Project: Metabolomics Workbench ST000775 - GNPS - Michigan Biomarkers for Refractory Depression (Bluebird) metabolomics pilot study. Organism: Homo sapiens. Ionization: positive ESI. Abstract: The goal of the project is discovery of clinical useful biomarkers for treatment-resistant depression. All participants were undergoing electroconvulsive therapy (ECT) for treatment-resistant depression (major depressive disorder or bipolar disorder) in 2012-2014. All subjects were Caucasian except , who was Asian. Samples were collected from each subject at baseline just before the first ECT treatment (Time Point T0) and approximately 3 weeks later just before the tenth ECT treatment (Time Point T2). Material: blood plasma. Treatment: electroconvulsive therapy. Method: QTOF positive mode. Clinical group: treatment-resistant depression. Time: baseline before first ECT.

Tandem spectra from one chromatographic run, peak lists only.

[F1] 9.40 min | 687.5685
[119.084,1]
[147.112,1]
[151.148,1]
[161.130,1]
[175.145,1]
[187.113,1]
[205.124,1]
[219.205,1]
[243.208,2]
[257.226,1]
[283.196,1]
[287.275,1]
[301.213,2]
[319.227,12]
[369.350,30]
[687.564,100]

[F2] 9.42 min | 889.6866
[59.062,4]
[277.218,5]
[570.449,3]
[575.508,9]
[576.505,12]
[577.515,9]
[578.523,15]
[589.483,51]
[590.485,100]
[591.496,30]
[592.500,66]
[601.519,26]
[602.522,59]
[603.530,6]
[604.536,10]
[615.495,19]
[616.503,35]
[804.624,2]
[854.721,5]
[871.725,5]
[872.736,97]
[889.689,46]

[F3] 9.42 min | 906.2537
[59.063,1]
[147.064,1]
[207.034,1]
[221.081,3]
[266.999,1]
[281.052,3]
[295.109,1]
[341.014,4]
[355.070,11]
[369.124,1]
[401.005,1]
[415.041,1]
[429.086,15]
[489.062,1]
[503.101,1]
[503.116,1]
[577.127,1]
[577.500,1]
[824.701,1]
[889.203,1]
[906.253,100]

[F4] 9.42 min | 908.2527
[147.065,1]
[221.084,3]
[281.052,3]
[283.041,1]
[341.024,3]
[343.017,2]
[355.069,6]
[356.071,4]
[357.069,4]
[415.034,1]
[429.087,6]
[430.089,4]
[431.087,6]
[491.066,1]
[573.485,1]
[597.487,11]
[599.505,12]
[611.467,2]
[613.480,2]
[891.226,2]
[891.713,5]
[908.256,100]

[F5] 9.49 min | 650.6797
[264.270,2]
[268.297,2]
[282.284,1]
[282.316,16]
[296.332,2]
[300.325,2]
[354.372,2]
[368.389,5]
[382.401,1]
[630.668,1]
[632.667,29]
[648.581,1]
[650.677,100]

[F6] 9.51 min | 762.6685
[100.113,5]
[184.072,8]
[185.077,1]
[295.227,1]
[369.349,3]
[463.375,3]
[465.391,4]
[489.393,8]
[491.403,2]
[519.439,2]
[521.449,1]
[547.467,3]
[549.483,3]
[551.501,2]
[575.500,13]
[577.515,6]
[603.530,3]
[680.616,4]
[686.599,1]
[744.718,3]
[745.640,1]
[762.664,100]

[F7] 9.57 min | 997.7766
[167.069,4]
[184.074,2]
[307.300,4]
[403.360,3]
[409.350,2]
[427.355,4]
[428.360,3]
[429.371,33]
[430.378,8]
[443.939,2]
[445.366,100]
[446.374,20]
[485.408,4]
[488.436,4]
[503.419,16]
[921.709,4]
[939.722,10]
[997.780,94]

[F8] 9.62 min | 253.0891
[59.063,41]
[88.938,2]
[116.968,72]
[134.978,6]
[152.990,3]
[195.036,100]
[253.089,12]

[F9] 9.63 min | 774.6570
[161.133,3]
[184.072,5]
[239.239,1]
[477.478,2]
[501.392,35]
[520.507,3]
[551.501,62]
[756.554,7]
[757.702,2]
[774.652,100]

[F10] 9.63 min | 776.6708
[236.237,3]
[264.268,25]
[479.409,9]
[494.493,4]
[502.402,3]
[502.496,22]
[503.403,11]
[505.427,3]
[520.504,2]
[521.456,3]
[522.522,4]
[533.463,2]
[552.508,6]
[553.506,4]
[561.475,2]
[575.503,34]
[716.465,3]
[758.737,100]
[776.669,75]

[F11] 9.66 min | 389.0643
[116.968,31]
[134.978,5]
[152.991,2]
[195.036,100]
[371.056,17]
[389.068,6]

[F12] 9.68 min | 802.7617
[184.075,3]
[262.253,2]
[264.270,19]
[502.394,3]
[502.498,15]
[503.408,7]
[505.427,6]
[520.505,4]
[522.521,10]
[527.411,2]
[528.414,6]
[528.516,2]
[529.419,7]
[547.465,4]
[573.483,3]
[575.500,3]
[577.519,5]
[578.520,13]
[579.522,22]
[601.517,12]
[784.749,100]
[802.754,49]

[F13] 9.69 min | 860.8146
[59.064,2]
[547.468,6]
[549.485,100]
[573.481,11]
[575.501,32]
[587.463,3]
[589.482,2]
[601.513,13]
[603.529,4]
[843.703,20]

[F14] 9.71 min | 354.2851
[55.057,3]
[57.071,3]
[59.053,11]
[87.049,2]
[89.064,3]
[101.094,5]
[103.076,44]
[107.069,2]
[119.076,3]
[146.872,3]
[151.110,2]
[163.130,7]
[175.133,40]
[195.034,4]
[232.980,2]
[233.982,3]
[273.256,4]
[292.999,3]
[294.013,14]
[337.263,9]
[337.299,1]
[354.285,100]

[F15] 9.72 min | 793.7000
[59.063,3]
[369.354,3]
[493.413,2]
[493.437,2]
[494.397,1]
[494.422,5]
[495.441,2]
[518.432,2]
[519.430,4]
[520.430,3]
[522.450,3]
[549.483,3]
[575.498,4]
[576.512,3]
[577.500,4]
[578.487,2]
[578.515,7]
[604.537,2]
[717.614,18]
[775.681,2]
[776.749,3]
[793.691,100]

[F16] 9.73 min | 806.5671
[59.064,2]
[184.074,11]
[496.331,1]
[506.425,1]
[523.523,2]
[524.519,2]
[573.466,1]
[600.503,1]
[601.510,1]
[603.494,1]
[623.492,2]
[721.469,4]
[743.443,1]
[743.478,1]
[747.474,3]
[771.638,1]
[788.731,1]
[788.765,1]
[789.748,4]
[795.632,1]
[804.046,1]
[806.561,100]

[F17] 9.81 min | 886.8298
[573.485,2]
[575.501,100]
[577.516,24]
[613.481,5]
[869.719,25]

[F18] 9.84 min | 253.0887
[59.063,44]
[88.938,2]
[114.953,3]
[116.968,63]
[134.978,6]
[152.989,2]
[195.036,100]
[253.089,12]

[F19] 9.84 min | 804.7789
[284.295,3]
[504.514,4]
[505.424,5]
[507.438,9]
[509.452,2]
[519.438,3]
[521.510,2]
[522.520,38]
[531.439,2]
[533.451,7]
[540.532,14]
[545.452,4]
[547.467,7]
[548.532,2]
[550.554,2]
[559.474,3]
[561.488,5]
[575.505,6]
[589.515,3]
[603.529,7]
[786.765,15]
[804.770,100]

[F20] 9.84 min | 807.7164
[59.063,10]
[184.073,3]
[195.036,1]
[507.438,1]
[508.506,1]
[522.515,2]
[523.517,1]
[524.525,2]
[525.530,1]
[550.474,1]
[560.464,1]
[624.494,1]
[744.459,1]
[748.497,1]
[748.567,1]
[772.665,1]
[789.766,1]
[790.752,1]
[805.148,1]
[807.714,100]

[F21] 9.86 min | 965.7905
[429.372,100]
[430.377,4]
[445.364,20]
[488.431,2]
[503.411,2]
[771.642,3]
[965.786,75]

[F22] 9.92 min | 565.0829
[116.969,3]
[195.036,29]
[268.951,4]
[310.996,6]
[329.006,14]
[353.045,2]
[371.053,100]
[565.080,9]

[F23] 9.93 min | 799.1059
[217.018,54]
[393.028,2]
[411.045,100]
[587.065,5]
[605.072,29]
[781.076,2]
[799.104,18]

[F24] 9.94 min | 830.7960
[264.269,11]
[521.454,8]
[530.530,13]
[531.438,15]
[533.453,34]
[535.469,19]
[545.455,10]
[547.473,9]
[548.539,11]
[549.481,9]
[550.557,9]
[557.453,9]
[559.471,21]
[561.480,7]
[571.466,10]
[573.483,52]
[575.500,83]
[587.496,7]
[601.514,28]
[603.525,6]
[812.780,100]
[813.691,17]

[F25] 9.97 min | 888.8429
[575.501,21]
[577.516,100]
[589.481,3]
[601.517,12]
[603.532,5]
[615.496,6]
[871.734,25]

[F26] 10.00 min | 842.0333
[184.073,39]
[521.450,74]
[523.459,83]
[541.412,34]
[543.433,34]
[543.449,51]
[545.465,61]
[573.497,66]
[575.489,83]
[575.513,52]
[577.510,80]
[597.492,43]
[599.495,46]
[601.532,100]
[603.538,99]
[783.566,99]
[807.686,41]
[808.587,37]
[823.694,59]
[824.735,50]
[824.779,42]
[825.717,50]

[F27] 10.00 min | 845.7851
[261.222,4]
[263.237,5]
[264.240,3]
[545.455,18]
[546.458,32]
[547.470,72]
[548.473,100]
[549.485,22]
[550.490,39]
[571.471,14]
[572.474,31]
[573.486,42]
[574.489,76]
[575.502,8]
[576.505,17]
[599.501,40]
[600.505,81]
[601.518,10]
[602.520,25]
[810.703,12]
[828.712,71]
[843.022,6]

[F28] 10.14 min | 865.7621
[549.489,7]
[550.489,12]
[551.503,19]
[552.505,33]
[575.492,2]
[576.510,3]
[577.517,46]
[578.519,100]
[592.501,4]
[807.579,4]
[830.694,2]
[832.721,2]
[848.731,11]

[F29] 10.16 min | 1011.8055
[59.064,4]
[195.036,2]
[549.499,1]
[601.524,1]
[825.699,2]
[847.771,1]
[849.725,1]
[851.707,1]
[852.718,1]
[853.702,5]
[907.671,1]
[926.724,25]
[929.742,4]
[931.679,1]
[951.692,13]
[951.727,4]
[951.757,1]
[952.691,5]
[953.714,1]
[953.763,1]
[967.712,1]
[1011.808,100]

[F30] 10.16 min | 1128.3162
[207.033,1]
[221.085,2]
[281.050,3]
[295.103,1]
[341.020,2]
[355.070,11]
[369.119,1]
[415.036,1]
[429.088,11]
[503.104,4]
[577.123,1]
[651.139,1]
[1111.274,2]
[1111.308,1]
[1128.311,100]

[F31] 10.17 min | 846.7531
[211.206,2]
[237.221,5]
[239.237,2]
[245.226,3]
[263.237,11]
[265.253,4]
[285.242,2]
[311.258,3]
[313.274,4]
[319.263,2]
[339.289,3]
[547.467,78]
[549.483,100]
[573.483,85]
[575.498,85]
[577.513,5]
[601.514,78]
[603.530,9]
[811.713,9]
[829.722,44]
[844.031,8]
[846.746,59]

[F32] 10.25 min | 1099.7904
[116.969,5]
[195.036,99]
[904.740,3]
[905.745,21]
[928.743,7]
[1099.782,100]

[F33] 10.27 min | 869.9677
[184.077,21]
[453.323,21]
[549.493,74]
[570.557,37]
[571.466,52]
[572.464,46]
[572.570,32]
[573.467,19]
[573.491,57]
[574.481,31]
[575.509,43]
[588.589,23]
[597.471,68]
[599.512,91]
[602.513,33]
[603.533,19]
[604.529,62]
[811.570,22]
[811.593,100]
[811.618,39]
[852.689,61]
[853.718,85]

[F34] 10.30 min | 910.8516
[262.252,6]
[264.269,9]
[269.225,3]
[287.236,5]
[339.289,4]
[563.500,18]
[575.501,5]
[577.517,13]
[589.517,61]
[591.531,5]
[601.517,7]
[611.502,24]
[612.604,19]
[613.516,16]
[623.503,12]
[625.518,12]
[628.600,3]
[630.614,6]
[637.516,12]
[651.534,11]
[892.843,100]
[893.753,39]

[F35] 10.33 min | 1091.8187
[116.969,2]
[184.073,3]
[195.036,19]
[237.083,100]
[897.744,3]
[904.721,2]
[927.736,8]
[954.748,2]
[1031.750,3]
[1073.941,2]
[1074.709,3]
[1091.818,36]

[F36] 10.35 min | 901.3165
[59.063,6]
[576.503,7]
[577.512,13]
[578.518,16]
[579.522,15]
[596.854,48]
[597.861,27]
[599.498,19]
[600.503,58]
[601.510,96]
[602.517,83]
[603.522,93]
[604.529,43]
[605.538,21]
[606.540,6]
[612.884,25]
[613.888,12]
[626.518,8]
[627.521,13]
[883.760,42]
[884.766,29]
[901.313,100]

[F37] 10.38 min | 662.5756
[147.118,3]
[161.133,3]
[233.226,2]
[243.209,2]
[365.320,23]
[367.338,18]
[369.353,100]
[645.569,6]

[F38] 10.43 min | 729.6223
[59.063,29]
[147.120,3]
[161.131,3]
[184.075,6]
[259.254,6]
[287.269,9]
[369.348,38]
[729.619,100]

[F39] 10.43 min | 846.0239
[184.074,5]
[537.482,16]
[546.554,12]
[546.570,30]
[546.584,4]
[547.467,59]
[547.493,6]
[548.461,4]
[548.578,8]
[549.480,60]
[551.493,43]
[573.486,100]
[574.481,12]
[575.483,8]
[575.515,47]
[601.499,30]
[601.523,30]
[787.648,24]
[828.825,60]
[828.854,15]
[829.714,30]
[829.753,15]

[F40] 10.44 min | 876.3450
[263.237,3]
[265.252,3]
[575.501,51]
[576.504,97]
[577.512,68]
[578.519,85]
[579.523,29]
[601.516,44]
[602.520,100]
[603.525,41]
[604.535,13]
[605.538,5]
[858.758,12]
[859.759,9]

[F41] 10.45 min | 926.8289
[203.179,8]
[287.238,8]
[288.240,8]
[339.289,9]
[577.514,18]
[578.521,33]
[579.525,29]
[601.516,13]
[603.531,48]
[604.535,98]
[605.539,100]
[624.501,16]
[625.511,34]
[626.518,54]
[627.524,71]
[628.534,16]
[629.541,33]
[651.525,8]
[652.535,25]
[653.537,32]
[891.762,7]
[909.775,98]

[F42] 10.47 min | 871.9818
[184.072,28]
[250.249,21]
[551.498,34]
[572.489,39]
[572.567,80]
[573.487,51]
[574.508,77]
[574.567,19]
[574.605,65]
[575.490,76]
[575.512,98]
[576.510,26]
[577.511,21]
[599.508,100]
[600.490,33]
[600.522,13]
[600.606,26]
[601.522,42]
[615.618,18]
[854.734,65]
[854.771,16]
[854.842,55]

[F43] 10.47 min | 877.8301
[263.239,2]
[264.240,3]
[265.250,3]
[266.256,2]
[575.501,12]
[576.506,51]
[577.510,92]
[578.516,100]
[579.524,77]
[580.528,56]
[601.518,10]
[602.521,47]
[603.525,88]
[604.529,79]
[605.539,11]
[606.541,10]
[842.755,4]
[860.766,25]
[874.970,4]

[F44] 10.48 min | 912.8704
[264.269,13]
[339.288,3]
[577.517,3]
[591.534,21]
[599.503,7]
[601.515,9]
[603.527,10]
[607.854,5]
[608.859,21]
[609.865,24]
[610.873,18]
[611.878,13]
[612.606,6]
[612.886,7]
[613.517,12]
[614.623,14]
[615.533,7]
[625.515,8]
[630.622,4]
[639.531,3]
[894.862,100]
[895.773,11]

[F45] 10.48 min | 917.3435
[610.886,3]
[611.878,17]
[612.883,100]
[613.891,75]
[614.895,10]
[917.342,90]

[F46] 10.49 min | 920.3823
[612.884,4]
[613.891,34]
[614.895,84]
[615.898,100]
[616.903,5]

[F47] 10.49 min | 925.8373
[203.180,7]
[269.227,7]
[287.237,11]
[288.243,5]
[313.254,7]
[339.290,8]
[341.306,5]
[577.518,35]
[578.523,56]
[602.524,5]
[603.534,55]
[604.538,100]
[606.553,8]
[623.503,11]
[624.506,25]
[625.519,25]
[626.523,51]
[627.533,10]
[628.537,23]
[651.532,13]
[652.537,29]
[908.778,61]

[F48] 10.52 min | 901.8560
[263.237,6]
[264.241,3]
[265.253,5]
[339.289,6]
[340.293,4]
[575.500,3]
[576.503,4]
[577.517,7]
[578.520,11]
[599.501,18]
[600.504,32]
[601.515,80]
[602.518,100]
[603.531,59]
[604.533,79]
[605.549,4]
[606.548,7]
[627.531,6]
[628.536,16]
[866.763,10]
[884.772,64]
[898.903,7]

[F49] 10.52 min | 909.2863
[278.282,2]
[603.543,2]
[603.814,1]
[603.849,1]
[604.514,5]
[604.835,13]
[605.839,16]
[606.844,13]
[607.852,12]
[608.861,15]
[609.864,12]
[610.868,8]
[611.874,5]
[612.888,3]
[613.881,2]
[623.486,3]
[625.514,4]
[627.524,2]
[627.535,1]
[905.758,28]
[906.338,1]
[909.290,100]

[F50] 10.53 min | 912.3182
[264.268,2]
[287.235,1]
[589.509,1]
[591.532,13]
[599.504,1]
[606.849,2]
[607.849,24]
[608.857,26]
[609.865,22]
[610.872,18]
[611.877,12]
[612.884,7]
[613.518,4]
[613.888,3]
[614.620,2]
[615.536,2]
[625.516,3]
[627.539,1]
[630.619,2]
[894.854,15]
[895.775,3]
[912.312,100]

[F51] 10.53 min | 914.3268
[592.536,1]
[601.515,2]
[608.858,3]
[609.864,33]
[610.870,38]
[611.877,28]
[612.883,15]
[613.889,6]
[614.894,1]
[615.531,3]
[617.546,2]
[895.861,3]
[896.869,2]
[897.784,1]
[914.323,100]

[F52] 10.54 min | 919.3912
[612.885,5]
[613.890,60]
[614.893,100]
[615.895,8]

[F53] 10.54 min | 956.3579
[59.063,6]
[100.113,3]
[605.540,1]
[613.889,4]
[614.896,5]
[655.547,1]
[671.494,1]
[762.606,1]
[921.896,1]
[938.919,1]
[939.801,2]
[953.277,1]
[956.354,100]

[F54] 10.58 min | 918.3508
[59.063,8]
[612.881,8]
[613.889,86]
[614.892,9]
[918.347,100]

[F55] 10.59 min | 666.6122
[135.116,2]
[147.117,3]
[161.135,3]
[244.210,2]
[257.228,2]
[367.331,5]
[368.341,8]
[369.353,45]
[370.174,3]
[370.355,100]
[371.359,66]
[649.557,3]
[649.581,2]
[666.609,48]

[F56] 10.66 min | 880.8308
[577.513,6]
[578.516,37]
[579.522,78]
[580.527,100]
[581.530,60]
[582.542,3]
[604.537,14]
[605.538,45]
[606.542,61]
[607.545,41]
[863.781,7]
[877.977,2]

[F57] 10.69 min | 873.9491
[573.479,20]
[574.487,46]
[574.576,26]
[574.601,37]
[575.504,75]
[576.506,100]
[577.514,29]
[578.526,11]
[591.515,10]
[599.507,65]
[600.491,20]
[600.510,38]
[600.531,11]
[600.605,9]
[601.513,34]
[602.512,17]
[602.538,9]
[603.536,8]
[604.537,8]
[856.729,49]
[856.772,15]
[856.846,14]

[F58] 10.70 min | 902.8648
[265.252,4]
[339.289,3]
[575.501,4]
[577.516,6]
[601.516,48]
[603.530,100]
[605.545,43]
[629.547,9]
[867.776,2]
[885.786,17]
[899.908,4]

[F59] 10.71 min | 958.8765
[100.113,6]
[265.249,1]
[575.508,1]
[577.527,1]
[578.517,1]
[601.513,6]
[603.530,11]
[605.547,6]
[629.558,1]
[673.519,1]
[885.766,1]
[940.889,1]
[941.879,1]
[955.688,1]
[955.743,1]
[958.871,100]

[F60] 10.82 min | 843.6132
[116.968,4]
[195.036,100]
[785.580,3]
[785.598,3]
[843.616,28]

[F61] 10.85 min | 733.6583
[59.063,26]
[184.072,5]
[185.070,1]
[410.384,1]
[412.413,1]
[716.668,1]
[733.659,100]

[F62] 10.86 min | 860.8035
[537.525,2]
[551.500,2]
[561.522,43]
[563.536,73]
[565.553,4]
[575.498,10]
[577.517,3]
[579.532,3]
[587.538,50]
[589.551,9]
[601.518,13]
[603.528,4]
[843.776,20]
[860.794,100]

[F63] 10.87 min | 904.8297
[265.253,6]
[339.289,3]
[341.304,2]
[575.500,3]
[577.516,26]
[601.594,2]
[603.530,75]
[604.544,3]
[605.545,100]
[606.583,2]
[607.160,5]
[607.557,16]
[631.562,29]
[887.801,14]
[901.918,6]
[904.823,62]
